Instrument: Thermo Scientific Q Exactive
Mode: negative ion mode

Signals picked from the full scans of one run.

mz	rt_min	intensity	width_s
255.631	2.34	4.4e5	3
279.055	2.34	9.0e5	2
259.155	2.34	7.4e5	6
328.163	2.34	7.1e5	10
251.202	2.34	6.0e5	5
199.025	2.34	5.7e5	5
166.051	2.34	5.6e5	5
239.202	2.34	5.5e5	3
429.177	2.34	5.2e5	2
351.254	2.34	4.3e5	3
384.312	2.34	4.2e5	2
326.278	2.34	4.2e5	2
201.077	2.34	3.3e5	9
281.095	2.35	1.4e6	4
426.331	2.35	1.1e6	5
341.306	2.35	1.0e6	4
299.222	2.35	6.5e5	6
243.051	2.35	5.5e5	8
345.119	2.35	5.3e5	8
437.291	2.35	5.3e5	4
331.104	2.35	4.8e5	6
280.085	2.35	4.5e5	3
499.328	2.35	4.0e5	5
351.220	2.35	1.4e6	6
201.150	2.35	1.1e6	5
283.423	2.35	1.1e6	2
439.307	2.35	9.3e5	10
423.276	2.35	7.5e5	7
891.530	2.35	7.3e5	4
293.139	2.35	7.3e5	5
300.205	2.35	6.7e5	5
919.563	2.35	6.6e5	4
183.066	2.35	6.1e5	6
268.237	2.35	5.6e5	5
289.093	2.35	4.7e5	10
359.244	2.35	4.6e5	2
157.087	2.35	4.4e5	8
451.307	2.35	4.1e5	3
440.347	2.35	3.2e5	3
227.056	2.36	1.6e6	6
369.265	2.36	1.4e6	12
425.291	2.36	1.2e6	16
283.444	2.36	1.2e6	2
397.332	2.36	1.0e6	6
441.358	2.36	8.3e5	4
453.322	2.36	6.2e5	5
344.232	2.36	5.4e5	6
273.207	2.36	4.9e5	5
265.108	2.36	4.0e5	5
429.250	2.36	3.5e5	3
395.244	2.36	1.3e6	13
483.370	2.36	8.1e5	10
314.206	2.36	4.9e5	4
211.098	2.36	4.7e5	7
389.291	2.36	3.7e5	3
457.208	2.36	3.2e5	5
381.265	2.37	1.1e6	7
245.139	2.37	8.4e5	6
223.171	2.37	8.1e5	5
341.170	2.37	7.4e5	6
446.276	2.37	4.0e5	4
372.284	2.37	3.7e5	4
193.124	2.37	3.6e5	4
337.239	2.37	1.3e6	6
307.119	2.37	4.4e5	8
323.223	2.38	1.6e6	6
195.139	2.38	7.5e5	5
471.224	2.38	3.1e5	3
371.281	2.38	1.5e6	6
253.124	2.38	7.7e5	5
155.035	2.38	5.6e5	7
495.333	2.38	4.6e5	11
225.186	2.38	4.3e5	3
327.155	2.38	4.0e5	4
197.045	2.38	2.9e5	2
255.107	2.39	1.5e6	3
297.119	2.39	1.4e6	5
279.088	2.39	7.4e5	4
521.385	2.39	4.3e5	5
313.275	2.40	1.1e6	5
255.360	2.40	9.6e5	2
179.012	2.40	6.5e5	8
134.895	2.40	3.4e5	4
387.098	2.40	2.7e5	3
244.138	2.41	1.1e6	5
242.123	2.41	5.8e5	4
293.213	2.41	5.2e5	5
317.212	2.41	4.7e5	8
539.432	2.41	4.0e5	4
461.364	2.41	3.9e5	5
225.113	2.41	3.7e5	6
151.076	2.41	3.4e5	4
174.122	2.41	2.9e5	3
411.348	2.41	1.4e6	7
319.228	2.41	1.0e6	9
225.062	2.41	6.1e5	6
425.364	2.41	5.8e5	6
309.207	2.41	5.4e5	8
244.101	2.41	3.4e5	3
359.223	2.42	3.5e5	3
443.339	2.42	2.9e5	4
156.001	2.42	2.8e5	3
295.192	2.42	1.1e6	7
149.010	2.42	7.3e5	8
197.155	2.42	4.9e5	5
352.125	2.42	4.2e5	4
127.077	2.42	3.2e5	4
281.213	2.42	3.1e5	3
923.505	2.43	6.8e5	7
137.024	2.43	3.0e5	2
166.040	2.43	7.8e5	6
257.176	2.44	1.3e6	7
233.155	2.44	1.3e6	7
167.038	2.44	4.8e5	6
276.117	2.44	4.2e5	5
386.300	2.44	4.1e5	6
317.197	2.44	3.7e5	4
258.143	2.45	6.1e5	5
267.197	2.45	5.7e5	6
279.124	2.45	3.7e5	4
219.176	2.45	2.6e5	2
265.181	2.45	5.4e5	4
303.182	2.45	3.8e5	5
399.312	2.46	1.4e6	9
91.022	2.46	8.9e5	4
208.062	2.46	5.2e5	3
157.051	2.46	4.9e5	7
343.169	2.46	4.7e5	3
245.176	2.46	3.4e5	2
511.401	2.46	3.0e5	4
314.078	2.46	1.6e6	5
101.061	2.46	7.0e5	13
297.048	2.46	6.0e5	11
396.348	2.46	5.4e5	4
411.203	2.46	4.9e5	9
336.131	2.46	4.1e5	2
295.082	2.46	3.8e5	6
339.218	2.47	1.5e6	11
231.124	2.47	1.3e6	4
285.244	2.47	8.1e5	4
298.211	2.47	7.3e5	6
272.159	2.47	4.4e5	3
142.917	2.47	3.7e5	2
385.260	2.47	1.6e6	15
253.181	2.47	1.3e6	7
194.906	2.47	6.5e5	3
217.072	2.47	6.4e5	9
201.077	2.47	4.7e5	7
87.045	2.47	4.5e5	9
395.172	2.47	4.3e5	6
353.233	2.48	1.0e6	9
315.075	2.48	9.4e5	6
221.155	2.48	6.7e5	5
217.108	2.48	4.0e5	4
209.155	2.48	1.2e6	5
613.506	2.48	1.1e6	3
483.333	2.48	1.0e6	8
370.305	2.48	8.7e5	7
417.656	2.48	8.3e5	2
260.122	2.48	6.3e5	4
541.375	2.48	5.6e5	4
513.343	2.48	5.5e5	6
335.152	2.48	5.2e5	6
201.113	2.48	4.9e5	7
499.365	2.48	4.8e5	6
409.260	2.48	4.2e5	10
242.177	2.48	4.2e5	3
479.374	2.49	1.1e6	5
455.302	2.49	1.0e6	10
469.317	2.49	1.0e6	10
441.323	2.49	9.0e5	17
457.317	2.49	8.4e5	8
497.385	2.49	7.4e5	9
203.056	2.49	6.4e5	4
539.395	2.49	6.3e5	4
441.286	2.49	1.5e6	9
389.529	2.49	1.4e6	2
425.254	2.49	8.3e5	8
497.349	2.49	7.2e5	15
501.417	2.49	7.2e5	2
529.447	2.49	6.9e5	2
525.379	2.49	5.9e5	5
185.118	2.49	5.6e5	8
397.260	2.50	1.5e6	9
641.573	2.50	1.5e6	6
416.993	2.50	1.5e6	3
453.286	2.50	7.5e5	16
515.432	2.50	7.1e5	2
226.916	2.50	5.1e5	5
583.385	2.50	5.0e5	2
499.327	2.50	1.1e6	8
457.227	2.50	1.0e6	3
414.295	2.50	1.0e6	7
585.475	2.50	9.2e5	4
485.312	2.50	8.5e5	8
315.218	2.50	6.6e5	5
351.145	2.50	6.4e5	2
415.307	2.51	1.6e6	8
411.240	2.51	1.5e6	10
531.279	2.51	1.2e6	13
